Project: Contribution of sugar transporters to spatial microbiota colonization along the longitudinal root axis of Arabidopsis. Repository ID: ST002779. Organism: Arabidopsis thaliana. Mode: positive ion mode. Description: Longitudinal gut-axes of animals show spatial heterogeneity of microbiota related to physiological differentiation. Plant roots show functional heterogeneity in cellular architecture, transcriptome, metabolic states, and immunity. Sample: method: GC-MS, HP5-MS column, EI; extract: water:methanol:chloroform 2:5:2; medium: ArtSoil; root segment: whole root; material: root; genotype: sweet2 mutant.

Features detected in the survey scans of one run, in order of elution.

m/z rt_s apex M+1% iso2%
101.0 680 2.6e3 - -
68.0 680 2.6e3 - -
128.0 680 2.4e3 - -
112.0 680 1.9e3 - -
161.0 680 1.7e3 - -
200.0 680 1.7e3 - -
221.0 680 1.6e3 - -
204.0 680 1.6e3 - -
172.1 680 1.2e4 - -
247.1 680 5.7e3 - -
144.2 680 5.5e3 - -
114.0 680 4.9e3 - -
214.1 680 4.5e3 - -
129.0 680 3.9e3 - -
102.0 680 2.9e3 - -
219.0 680 2.4e3 - -
248.1 680 2.2e3 - -
288.0 680 1.8e3 25 -
71.0 681 3.3e3 - -
258.0 682 2.4e3 - -
299.0 682 1.6e3 25 -
144.0 683 5.3e3 - -
145.0 683 2.0e3 - -
121.0 683 2.0e3 - -
185.0 683 1.7e3 - -
115.1 683 1.1e4 - -
143.0 683 1.0e4 - -
139.1 683 9.8e3 17 25
132.0 683 7.2e3 - -
72.0 683 4.1e3 - -
96.1 683 3.9e3 - -
85.0 683 3.9e3 - -
95.0 683 3.8e3 - -
116.0 683 3.4e3 - -
87.0 683 3.0e3 - -
257.1 683 1.7e3 - -
111.1 683 1.2e4 16 27
109.1 683 8.0e3 - -
216.1 683 7.7e3 - -
215.1 683 4.9e3 - -
217.1 683 4.6e3 25 -
201.1 683 3.7e3 18 -
228.1 684 1.8e3 - -
110.0 684 1.7e3 - -
314.1 684 1.3e4 28 18
171.1 684 4.4e3 - -
199.0 684 2.2e3 - -
206.0 684 1.8e3 - -
66.0 685 7.6e3 - -
191.0 687 2.9e3 - -
221.1 687 2.0e3 - -
107.0 687 2.0e3 - -
175.1 688 2.8e3 - -
128.0 688 2.2e3 - -
91.0 688 2.2e3 - -
205.0 688 1.7e3 - -
247.1 688 2.8e3 25 16
120.0 689 2.6e3 - -
243.1 689 1.7e3 - -
245.0 689 2.0e3 - -
211.0 691 2.7e3 - -
327.0 691 3.2e3 32 15
447.1 691 1.7e3 - -
292.1 692 5.3e3 - -
205.1 692 3.0e3 - -
220.0 692 2.7e3 - -
217.1 692 2.6e3 - -
83.0 692 4.3e3 - -
293.1 692 1.9e3 - -
201.0 693 1.6e3 - -
231.1 693 2.7e3 - -
317.1 693 1.7e3 - -
191.0 693 4.0e3 20 -
100.0 696 1.9e3 - -
220.1 696 7.6e3 - -
218.1 696 6.2e3 - -
243.2 696 3.8e3 - -
244.1 696 1.6e3 - -
221.1 697 1.5e4 23 13
207.0 697 5.5e3 - -
341.0 697 2.8e3 36 29
355.0 697 2.5e3 - -
281.0 697 2.2e3 - -
295.1 698 3.5e3 - -
219.1 698 3.6e3 - -
83.1 700 3.7e3 - -
159.1 700 2.1e3 - -
215.1 700 1.8e3 - -
115.0 701 3.1e3 - -
362.1 701 2.8e3 - -
244.0 701 1.7e3 - -
292.1 701 7.7e3 34 17
220.1 701 4.0e3 - -
232.0 701 1.9e3 - -
205.1 702 4.3e3 23 -
102.0 702 1.9e3 - -
204.0 702 3.5e3 - -
383.1 704 3.4e3 35 14
201.1 704 1.8e3 - -
83.0 704 2.5e3 - -
169.0 704 2.3e3 - -
142.0 705 1.6e3 - -
129.0 705 3.4e3 - -
247.0 705 1.8e3 27 28
156.0 705 2.7e3 - -
100.0 705 2.3e3 - -
89.0 705 2.0e3 - -
198.0 706 3.1e3 - -
288.0 706 1.6e3 - -
243.0 707 1.8e3 - -
110.0 707 4.6e3 - -
130.0 707 8.7e3 - -
70.1 707 5.1e3 - -
184.0 707 4.5e3 - -
224.0 707 3.4e3 23 9
134.0 708 4.6e3 - -
104.0 708 3.0e3 - -
116.0 708 2.7e3 - -
114.0 708 2.0e3 - -
118.0 708 2.0e3 - -
84.0 708 6.8e3 - -
146.1 708 6.1e3 - -
105.0 708 5.6e3 - -
103.0 708 5.5e3 - -
250.1 708 8.0e3 22 8
91.0 708 7.6e3 - -
132.0 708 6.9e3 - -
159.0 708 2.5e3 - -
102.0 709 3.0e3 - -
144.0 709 1.8e3 - -
153.0 709 2.6e3 - -
83.1 709 1.9e3 - -
71.1 713 5.0e3 - -
85.1 713 4.0e3 - -
159.1 716 1.3e4 15 10
143.0 716 1.9e3 - -
204.0 716 1.6e3 - -
116.0 716 6.6e3 - -
130.0 716 5.8e3 - -
100.0 716 2.2e3 - -
117.0 716 1.1e4 - -
306.1 716 1.1e4 - -
234.1 716 6.3e3 25 12
118.0 716 2.0e3 - -
141.0 716 1.7e3 - -
205.1 716 1.0e4 20 -
157.0 716 1.8e3 - -
308.1 716 1.7e3 21 -
307.1 716 4.1e3 - -
191.0 716 3.2e3 22 -
231.0 717 2.3e3 - -
218.0 717 3.4e3 - -
217.1 717 7.0e3 - -
155.0 718 2.2e3 - -
283.0 719 3.0e3 24 -
227.0 720 1.6e3 - -
211.0 720 7.1e3 18 12
156.1 722 1.2e4 - -
157.0 722 4.1e3 - -
327.1 722 5.2e3 35 21
254.0 722 3.0e3 - -
179.0 723 2.6e3 - -
244.0 724 2.1e3 - -
295.1 724 1.9e3 - -
310.1 724 1.7e3 - -
217.1 725 7.7e3 20 17
159.0 727 3.5e3 - -
186.0 728 1.8e3 - -
142.1 728 7.1e3 - -
70.0 728 2.9e3 - -
170.0 728 2.1e3 - -
143.0 728 2.0e3 - -
188.0 728 1.8e3 - -
132.0 731 4.5e3 - -
72.0 731 4.5e3 - -
115.0 731 4.3e3 - -
101.0 731 3.3e3 - -
202.0 731 2.8e3 - -
203.1 731 2.5e3 - -
116.0 731 2.1e3 - -
244.0 731 2.1e3 - -
86.0 731 2.0e3 - -
321.1 731 1.7e3 - -
119.0 731 1.5e3 - -
100.0 731 1.3e4 - -
363.2 731 1.2e4 28 12
133.0 731 1.2e4 - -
204.1 731 1.1e4 23 12
258.1 731 9.9e3 26 12
130.1 731 7.3e3 - -
140.0 731 5.2e3 - -
320.1 731 4.7e3 - -
274.1 731 4.5e3 28 26
221.0 731 4.1e3 - -
219.1 731 4.1e3 - -
114.0 731 3.9e3 - -
174.0 731 3.8e3 - -
113.0 731 3.5e3 - -
85.0 731 3.3e3 - -
214.0 731 2.4e3 - -
159.0 731 2.3e3 - -
61.0 731 2.0e3 - -
102.0 731 2.0e3 - -
172.0 731 1.7e3 - -
216.0 731 1.6e3 - -
245.1 731 4.8e3 - -
155.0 731 2.3e3 - -
220.0 731 1.9e3 - -
112.0 731 1.8e3 - -
99.0 731 1.7e3 - -
190.0 731 1.7e3 - -
217.0 731 4.9e3 - -
282.0 733 1.9e3 - -
267.1 734 5.6e3 22 14
223.0 734 3.8e3 - -
193.0 734 2.8e3 - -
262.1 734 5.6e3 30 -
217.1 735 2.7e3 - -
97.0 736 3.1e3 - -
93.0 736 2.1e3 - -
218.1 737 1.4e4 24 12
192.1 737 8.7e3 - -
83.1 737 4.4e3 - -
108.0 737 3.3e3 - -
100.0 737 2.8e3 - -
94.0 737 2.6e3 - -
170.1 737 2.5e3 - -
66.9 737 2.2e3 - -
62.0 737 1.7e3 - -
109.0 737 1.6e3 - -
61.0 737 1.1e4 - -
138.1 737 6.9e3 16 -
185.1 737 5.6e3 20 10
110.1 737 5.6e3 15 -
82.1 737 3.5e3 - -
81.0 737 2.6e3 - -
95.0 737 2.2e3 - -
122.0 737 2.0e3 - -
80.0 737 3.1e3 - -
136.0 737 2.5e3 - -
231.1 738 4.1e3 - -
188.0 740 3.8e3 - -
216.0 740 2.0e3 - -
217.1 740 3.4e3 - -
333.0 741 1.8e3 36 20
174.1 741 1.1e4 - -
204.1 741 4.4e3 - -
86.0 741 2.3e3 - -
175.1 741 3.4e3 - -
197.0 741 2.1e3 - -
397.2 742 6.7e3 31 12
377.1 742 5.5e3 23 8
117.0 743 8.6e3 - -
132.0 743 4.2e3 - -
129.0 743 4.2e3 - -
145.0 743 1.8e3 - -
257.2 743 8.8e3 24 -
283.0 745 1.6e3 24 -
211.0 745 2.3e3 26 -
214.2 747 4.4e3 - -
189.0 748 3.0e3 - -
403.1 748 2.4e3 42 -
221.0 748 6.0e3 27 17
415.0 748 1.7e3 - -
591.2 748 1.6e3 52 -
326.1 748 9.4e3 - -
341.0 748 2.4e3 31 -
328.0 748 2.0e3 34 -
327.0 748 3.7e3 - -
414.1 748 2.7e3 - -
271.0 749 3.6e3 22 11
232.0 749 1.6e3 - -
281.0 750 2.9e3 - -
355.1 750 9.3e3 36 22
245.1 750 7.9e3 26 19
400.9 750 2.2e3 - -
231.1 750 2.9e3 - -
205.0 753 1.9e3 - -
217.0 753 3.5e3 - -
243.0 753 1.9e3 - -
188.0 756 1.8e3 - -
275.1 758 1.6e3 - -
307.1 758 4.8e3 32 17
217.1 758 1.0e4 - -
245.1 759 3.6e3 - -
118.0 760 2.8e3 - -
172.0 760 2.0e3 - -
144.0 760 2.0e3 - -
102.0 760 1.9e3 - -
117.1 760 1.4e4 - -
133.0 760 8.9e3 - -
202.0 760 8.6e3 - -
100.0 760 8.6e3 - -
189.0 760 5.7e3 - -
159.0 760 5.6e3 - -
130.0 760 5.1e3 - -
115.0 760 5.0e3 - -
142.0 760 4.4e3 - -
190.1 760 3.7e3 - -
72.1 760 3.6e3 - -
243.1 760 3.4e3 - -
204.0 760 3.2e3 - -
114.0 760 3.0e3 - -
129.0 760 3.0e3 - -
333.1 760 2.9e3 - -
348.2 760 2.9e3 - -
143.0 760 2.9e3 - -
305.1 760 2.8e3 - -
203.0 760 2.7e3 - -
259.0 760 2.2e3 - -
174.0 760 1.8e3 - -
335.1 760 1.7e3 - -
316.1 760 1.6e3 - -
363.1 760 1.6e3 - -
218.1 760 1.2e4 23 11
258.1 760 6.7e3 - -
213.1 760 5.4e3 - -
215.1 760 3.7e3 - -
128.0 760 2.7e3 - -
216.0 760 2.4e3 - -
191.0 760 2.3e3 - -
101.0 760 2.2e3 - -
408.2 760 2.1e3 - -
169.0 760 1.8e3 - -
214.0 760 1.7e3 - -
244.0 760 1.7e3 - -
98.0 760 1.6e3 - -
246.1 761 2.7e3 - -
221.0 761 1.8e3 - -
160.0 761 1.6e3 - -
103.0 761 8.8e3 13 -
271.1 761 5.4e3 27 24
336.1 761 1.7e3 - -
308.1 761 1.8e3 - -
307.1 761 4.8e3 - -
451.1 761 2.6e3 42 -
197.1 764 3.9e3 - -
212.1 765 2.4e3 - -
174.1 765 3.3e3 - -
155.0 767 2.7e3 - -
197.1 767 4.6e3 - -
212.1 768 2.9e3 - -
160.0 769 2.4e3 - -
307.1 769 1.2e4 32 16
205.1 769 4.2e3 - -
233.0 769 2.1e3 - -
277.1 769 2.9e3 31 -
189.0 770 4.6e3 - -
187.0 770 2.3e3 - -
303.1 770 1.8e3 28 -
169.0 770 1.9e3 - -
416.1 770 1.7e3 41 -
204.1 771 4.9e3 - -
83.1 771 6.2e3 - -
90.0 771 5.3e3 - -
84.0 772 6.5e3 - -
157.1 772 6.2e3 - -
158.0 772 4.8e3 - -
116.0 772 4.7e3 - -
229.1 772 4.3e3 - -
275.1 772 3.0e3 - -
139.0 772 2.2e3 - -
142.0 772 1.6e3 - -
243.1 772 3.3e3 - -
230.1 772 2.3e3 - -
172.0 772 1.9e3 - -
113.0 772 1.8e3 - -
258.0 772 1.7e3 - -
140.0 772 1.6e3 - -
257.0 772 1.7e3 - -
220.0 773 2.0e3 - -
181.1 774 2.0e3 - -
224.0 774 1.9e3 - -
199.1 774 5.8e3 - -
166.0 774 2.9e3 - -
255.0 774 1.8e3 - -
240.0 774 1.7e3 - -
128.1 774 2.9e3 - -
222.0 774 1.8e3 - -
203.0 775 2.3e3 - -
165.0 775 3.4e3 - -
105.0 775 2.9e3 - -
91.0 775 1.6e3 - -
129.0 775 1.2e4 - -
221.1 775 8.3e3 - -
288.1 775 4.4e3 26 12
306.1 775 4.4e3 - -
261.1 775 3.3e3 27 -
205.1 775 2.6e3 - -
204.0 775 1.9e3 - -
171.0 775 1.6e3 - -
275.1 775 6.6e3 28 -
145.0 775 3.5e3 - -
307.1 775 2.2e3 - -
219.0 775 2.0e3 - -
243.0 775 1.6e3 - -
200.1 777 2.0e3 - -
190.0 777 1.8e3 - -
348.1 777 1.7e3 - -
231.1 777 3.2e3 - -
